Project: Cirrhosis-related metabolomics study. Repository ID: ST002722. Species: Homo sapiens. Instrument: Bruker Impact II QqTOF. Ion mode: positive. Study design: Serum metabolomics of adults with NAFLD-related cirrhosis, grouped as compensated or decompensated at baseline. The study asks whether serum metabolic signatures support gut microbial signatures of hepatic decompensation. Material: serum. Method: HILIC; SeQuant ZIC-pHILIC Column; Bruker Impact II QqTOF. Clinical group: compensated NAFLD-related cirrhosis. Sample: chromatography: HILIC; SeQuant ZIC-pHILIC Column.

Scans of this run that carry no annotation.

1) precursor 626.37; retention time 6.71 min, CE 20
m/z 414.31, 100; 415.31, 39; 432.32, 38; 450.33, 31; 620.90, 15; 626.36, 33.

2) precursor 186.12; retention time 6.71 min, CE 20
m/z 82.07, 12; 100.08, 21; 128.08, 100.

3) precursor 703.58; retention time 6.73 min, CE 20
m/z 184.08, 100; 185.08, 7; 701.57, 12; 703.58, 47.

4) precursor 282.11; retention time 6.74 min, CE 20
m/z 73.03, 100; 282.11, 85.

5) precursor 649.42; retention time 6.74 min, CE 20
m/z 184.08, 100; 647.52, 43.

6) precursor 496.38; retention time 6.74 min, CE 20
m/z 86.10, 4; 104.11, 70; 105.11, 3; 184.08, 91; 185.08, 5; 258.12, 2; 478.34, 5; 494.33, 3; 496.35, 100.

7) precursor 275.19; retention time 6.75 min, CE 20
m/z 69.07, 52; 83.09, 47; 97.11, 78; 114.06, 39; 125.10, 100; 171.11, 66; 189.12, 58; 257.18, 68.

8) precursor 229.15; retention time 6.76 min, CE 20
m/z 95.09, 100; 109.11, 80.

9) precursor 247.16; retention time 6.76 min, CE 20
m/z 88.08, 100; 125.10, 97.

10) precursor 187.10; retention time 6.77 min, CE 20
m/z 100.08, 28; 128.08, 100.

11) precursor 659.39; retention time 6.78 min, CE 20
m/z 184.08, 28; 413.31, 27; 430.31, 100; 431.32, 54; 448.31, 98; 449.32, 40; 464.30, 26; 466.33, 78; 467.33, 40; 642.36, 80; 643.37, 36; 659.38, 56.

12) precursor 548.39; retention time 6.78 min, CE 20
m/z 104.11, 59; 184.08, 72; 546.36, 100; 548.37, 23.

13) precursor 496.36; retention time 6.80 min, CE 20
m/z 86.10, 3; 104.11, 71; 105.11, 4; 184.08, 98; 185.08, 5; 313.28, 2; 478.34, 6; 494.33, 3; 496.35, 100.

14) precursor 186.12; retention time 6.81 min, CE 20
m/z 82.07, 9; 100.08, 32; 128.08, 100.

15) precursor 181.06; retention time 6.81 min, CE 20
m/z 69.04, 100.

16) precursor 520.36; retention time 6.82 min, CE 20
m/z 86.10, 5; 104.11, 86; 105.11, 4; 184.08, 100; 185.08, 5; 502.34, 4; 504.35, 2; 518.33, 3; 520.35, 94.

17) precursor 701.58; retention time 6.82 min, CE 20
m/z 184.08, 100; 185.08, 4; 683.44, 3; 683.94, 2; 701.57, 13.

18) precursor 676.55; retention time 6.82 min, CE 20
m/z 184.08, 100; 185.08, 6; 663.46, 8; 676.56, 22.

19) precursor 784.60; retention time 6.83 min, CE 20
m/z 184.08, 100; 185.08, 6; 782.58, 55; 784.60, 56.

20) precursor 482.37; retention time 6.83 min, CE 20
m/z 104.11, 100; 184.08, 54; 480.36, 33; 482.33, 73; 482.37, 57.

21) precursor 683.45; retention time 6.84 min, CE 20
m/z 664.47, 100.

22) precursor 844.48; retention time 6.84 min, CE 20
m/z 421.36, 100; 439.37, 86; 496.35, 75.

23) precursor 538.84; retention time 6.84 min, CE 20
m/z 104.11, 100; 184.08, 72.

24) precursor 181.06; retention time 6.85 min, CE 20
m/z 69.04, 100; 133.04, 19; 163.05, 16.

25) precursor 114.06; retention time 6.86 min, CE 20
m/z 86.06, 100.

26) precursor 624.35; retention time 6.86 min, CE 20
m/z 412.29, 76; 413.30, 23; 414.31, 100; 415.31, 26; 432.32, 25; 450.33, 38; 624.35, 24.

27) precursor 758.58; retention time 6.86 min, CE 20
m/z 184.08, 82; 185.08, 4; 738.97, 2; 756.56, 6; 758.58, 100.

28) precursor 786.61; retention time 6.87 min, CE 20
m/z 184.08, 100; 185.08, 9; 783.58, 18; 784.60, 65; 786.61, 87.

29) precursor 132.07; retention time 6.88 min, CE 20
m/z 73.07, 46; 86.06, 100; 114.06, 23.

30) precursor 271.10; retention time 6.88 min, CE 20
m/z 139.06, 100; 140.04, 27.

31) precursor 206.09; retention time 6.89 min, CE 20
m/z 87.03, 100; 206.12, 67.

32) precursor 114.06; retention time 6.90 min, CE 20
m/z 70.07, 52; 86.06, 100.

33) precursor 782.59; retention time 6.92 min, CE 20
m/z 184.08, 100; 780.56, 9; 782.58, 80.

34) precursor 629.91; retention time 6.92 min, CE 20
m/z 620.90, 100.

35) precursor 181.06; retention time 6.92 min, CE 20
m/z 69.04, 100.

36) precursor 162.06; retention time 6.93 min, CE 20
m/z 73.01, 100; 86.99, 60; 116.06, 90.

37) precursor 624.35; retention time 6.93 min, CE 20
m/z 412.29, 100; 413.29, 32; 414.31, 60; 415.31, 24; 430.30, 29; 432.32, 22; 624.36, 32.

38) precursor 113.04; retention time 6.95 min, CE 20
m/z 86.06, 100; 113.04, 44.

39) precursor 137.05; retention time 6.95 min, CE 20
m/z 110.04, 21; 119.04, 16; 137.05, 100.

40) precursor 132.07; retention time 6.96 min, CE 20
m/z 73.07, 23; 86.06, 100; 87.05, 14; 114.06, 31.

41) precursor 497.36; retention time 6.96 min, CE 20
m/z 86.10, 4; 104.11, 75; 105.12, 5; 125.00, 2; 184.08, 100; 185.08, 6; 258.12, 2; 478.34, 6; 497.35, 36.

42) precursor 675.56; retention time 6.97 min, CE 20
m/z 184.08, 100; 185.08, 7; 673.54, 6; 675.55, 43.

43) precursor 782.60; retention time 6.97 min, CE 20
m/z 184.08, 100; 185.08, 6; 780.57, 12; 782.58, 82.

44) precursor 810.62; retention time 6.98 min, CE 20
m/z 184.08, 100; 795.02, 11; 807.58, 24; 808.60, 61; 810.61, 75.

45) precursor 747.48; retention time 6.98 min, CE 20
m/z 184.08, 100; 731.96, 69.

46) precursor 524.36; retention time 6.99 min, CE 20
m/z 86.10, 3; 104.11, 72; 105.11, 5; 184.08, 77; 185.08, 5; 258.12, 2; 504.35, 3; 506.37, 6; 521.35, 3; 522.36, 60; 524.38, 100.

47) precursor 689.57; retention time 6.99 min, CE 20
m/z 184.08, 100; 683.43, 14; 689.57, 46.

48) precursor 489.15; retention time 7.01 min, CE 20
m/z 113.04, 100; 133.05, 7; 245.08, 32.

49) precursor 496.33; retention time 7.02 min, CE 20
m/z 86.10, 4; 104.11, 66; 105.11, 4; 184.08, 86; 185.08, 4; 258.12, 2; 478.34, 7; 494.33, 3; 496.35, 100.

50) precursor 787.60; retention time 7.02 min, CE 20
m/z 184.08, 100; 185.08, 8; 784.59, 38; 785.60, 39; 787.61, 50.

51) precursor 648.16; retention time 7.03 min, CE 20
m/z 184.08, 100; 315.06, 48.

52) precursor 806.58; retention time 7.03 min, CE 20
m/z 184.08, 100; 806.58, 65.

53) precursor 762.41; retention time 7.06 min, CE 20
m/z 137.05, 15; 184.08, 100; 185.08, 9; 518.33, 18; 519.34, 9; 759.58, 70; 760.59, 83; 762.60, 10.

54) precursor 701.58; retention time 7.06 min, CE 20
m/z 184.08, 100; 185.08, 5; 701.57, 13.

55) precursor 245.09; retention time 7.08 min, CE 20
m/z 113.04, 100; 115.05, 15.

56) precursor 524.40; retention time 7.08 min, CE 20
m/z 86.10, 4; 104.11, 65; 105.12, 4; 184.08, 73; 185.08, 5; 258.12, 2; 504.35, 3; 506.37, 4; 507.37, 2; 521.35, 3; 522.36, 60; 524.38, 100.

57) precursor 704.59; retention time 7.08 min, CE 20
m/z 184.08, 100; 185.08, 5; 186.08, 2; 701.57, 2; 702.58, 5; 704.59, 18.

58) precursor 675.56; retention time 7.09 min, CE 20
m/z 184.08, 100; 185.08, 8; 675.55, 42.

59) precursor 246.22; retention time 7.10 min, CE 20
m/z 97.03, 19; 113.04, 100; 115.06, 60; 246.21, 60.

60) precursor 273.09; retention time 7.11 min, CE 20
m/z 137.05, 100; 138.05, 5.

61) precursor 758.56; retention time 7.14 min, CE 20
m/z 137.05, 5; 184.08, 91; 185.08, 4; 756.56, 5; 758.58, 100.

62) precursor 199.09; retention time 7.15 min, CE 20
m/z 110.04, 5; 119.04, 3; 137.05, 100; 138.05, 10; 181.08, 2.

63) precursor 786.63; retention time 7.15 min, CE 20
m/z 184.08, 100; 185.08, 11; 783.58, 12; 784.59, 84; 786.61, 86.
